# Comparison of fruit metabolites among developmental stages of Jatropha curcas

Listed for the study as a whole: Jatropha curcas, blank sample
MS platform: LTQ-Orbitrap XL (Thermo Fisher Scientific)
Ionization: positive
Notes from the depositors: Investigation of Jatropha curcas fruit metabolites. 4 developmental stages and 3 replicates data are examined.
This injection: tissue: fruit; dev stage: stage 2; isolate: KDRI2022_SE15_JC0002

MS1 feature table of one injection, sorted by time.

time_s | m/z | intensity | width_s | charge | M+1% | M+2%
724 | 176.032 | 1.6e5 | 43 | - | - | -
724 | 288.155 | 1.5e5 | 13 | - | - | -
724 | 430.156 | 1.1e5 | 7 | - | - | -
724 | 357.165 | 1.0e5 | 11 | - | - | -
724 | 446.151 | 8.3e4 | 9 | - | - | -
724 | 514.155 | 7.7e4 | 11 | - | - | -
726 | 133.105 | 5.3e5 | 7 | - | - | -
726 | 165.055 | 5.0e5 | 7 | 1 | 8 | -
726 | 204.027 | 2.4e5 | 43 | - | - | -
726 | 348.176 | 1.7e5 | 9 | - | - | -
726 | 246.145 | 8.8e4 | 12 | - | - | -
728 | 330.118 | 2.6e5 | 9 | 1 | 14 | -
728 | 300.108 | 1.1e5 | 14 | - | - | -
728 | 161.597 | 8.0e4 | 7 | - | - | -
730 | 376.171 | 8.5e4 | 10 | - | - | -
730 | 242.158 | 7.8e4 | 36 | - | - | -
731 | 247.129 | 4.9e5 | 12 | - | - | -
731 | 177.034 | 4.2e5 | 14 | - | - | -
731 | 307.186 | 3.8e5 | 9 | 1 | 15 | -
731 | 229.118 | 1.7e5 | 9 | - | - | -
731 | 130.086 | 1.5e5 | 16 | - | - | -
731 | 221.149 | 1.3e5 | 9 | - | - | -
731 | 133.099 | 1.2e5 | 10 | - | - | -
731 | 198.074 | 7.3e4 | 12 | - | - | -
731 | 338.144 | 7.0e4 | 9 | - | - | -
733 | 315.071 | 6.8e5 | 12 | 1 | 11 | -
733 | 206.102 | 4.6e5 | 10 | 1 | 9 | -
733 | 132.099 | 2.6e5 | 10 | - | - | -
733 | 333.081 | 2.4e5 | 12 | 1 | 13 | -
733 | 464.176 | 1.7e5 | 9 | - | - | -
733 | 132.097 | 1.5e5 | 9 | - | - | -
733 | 132.107 | 9.5e4 | 10 | - | - | -
733 | 132.109 | 7.2e4 | 9 | - | - | -
733 | 362.156 | 7.1e4 | 14 | - | - | -
733 | 317.182 | 7.1e4 | 15 | - | - | -
735 | 288.203 | 2.3e5 | 10 | - | - | -
735 | 260.160 | 1.8e5 | 14 | - | - | -
735 | 290.171 | 1.7e5 | 8 | - | - | -
735 | 419.213 | 1.7e5 | 7 | - | - | -
735 | 164.074 | 1.6e5 | 10 | - | - | -
735 | 132.066 | 1.5e5 | 14 | - | - | -
735 | 163.595 | 1.3e5 | 8 | - | - | -
735 | 121.602 | 1.0e5 | 10 | - | - | -
735 | 132.107 | 8.4e4 | 12 | - | - | -
735 | 147.047 | 7.0e4 | 10 | - | - | -
735 | 132.096 | 6.5e4 | 14 | - | - | -
737 | 241.155 | 5.3e5 | 37 | - | - | -
737 | 127.039 | 2.8e5 | 148 | - | - | -
737 | 159.113 | 9.6e4 | 10 | - | - | -
737 | 798.288 | 8.0e4 | 7 | - | - | -
737 | 349.071 | 7.9e4 | 9 | - | - | -
737 | 130.526 | 6.6e4 | 32 | - | - | -
738 | 233.024 | 3.1e5 | 9 | - | - | -
738 | 512.161 | 2.5e5 | 7 | 1 | 19 | -
738 | 121.520 | 8.1e4 | 9 | - | - | -
738 | 534.109 | 8.1e4 | 12 | - | - | -
738 | 991.335 | 7.0e4 | 9 | - | - | -
740 | 228.008 | 2.1e5 | 17 | - | - | -
740 | 247.039 | 9.3e4 | 15 | - | - | -
742 | 177.034 | 4.0e5 | 12 | - | - | -
742 | 316.150 | 1.5e5 | 10 | - | - | -
742 | 215.103 | 8.7e4 | 14 | - | - | -
742 | 373.856 | 7.7e4 | 12 | 3 | 73 | -
743 | 608.241 | 1.1e5 | 7 | - | - | -
743 | 762.231 | 9.5e4 | 9 | - | - | -
743 | 500.210 | 8.2e4 | 9 | - | - | -
743 | 233.113 | 7.2e4 | 17 | - | - | -
743 | 658.381 | 6.9e4 | 12 | - | - | -
745 | 136.062 | 5.2e5 | 9 | - | - | -
745 | 268.099 | 5.2e5 | 5 | - | - | -
745 | 270.155 | 1.8e5 | 14 | - | - | -
745 | 268.126 | 1.4e5 | 7 | - | - | -
745 | 268.081 | 1.2e5 | 9 | - | - | -
745 | 268.084 | 1.2e5 | 5 | - | - | -
745 | 268.074 | 8.0e4 | 9 | - | - | -
745 | 268.123 | 7.9e4 | 9 | - | - | -
745 | 268.129 | 7.6e4 | 7 | - | - | -
745 | 268.134 | 7.6e4 | 7 | - | - | -
747 | 253.128 | 2.8e5 | 14 | 1 | 14 | -
747 | 268.096 | 2.3e5 | 10 | - | - | -
747 | 318.166 | 1.3e5 | 10 | 1 | 15 | -
747 | 303.166 | 1.0e5 | 9 | - | - | -
747 | 237.087 | 8.6e4 | 9 | - | - | -
749 | 177.034 | 3.7e5 | 16 | - | - | -
749 | 384.098 | 2.6e5 | 16 | 3 | 44 | -
749 | 174.118 | 1.4e5 | 7 | - | - | -
749 | 250.051 | 1.3e5 | 12 | - | - | -
749 | 353.155 | 7.0e4 | 9 | - | - | -
750 | 348.176 | 3.1e5 | 7 | 1 | 15 | -
750 | 600.178 | 3.0e5 | 11 | 1 | 21 | -
750 | 358.171 | 2.6e5 | 7 | - | - | -
750 | 230.642 | 2.1e5 | 7 | - | - | -
750 | 179.091 | 1.7e5 | 9 | - | - | -
750 | 171.028 | 1.6e5 | 7 | - | - | -
750 | 161.081 | 1.3e5 | 7 | - | - | -
750 | 575.643 | 9.8e4 | 14 | - | - | -
750 | 235.081 | 8.5e4 | 9 | - | - | -
750 | 209.024 | 8.1e4 | 39 | - | - | -
752 | 449.069 | 2.3e5 | 11 | 1 | 13 | -
752 | 431.058 | 9.9e4 | 9 | - | - | -
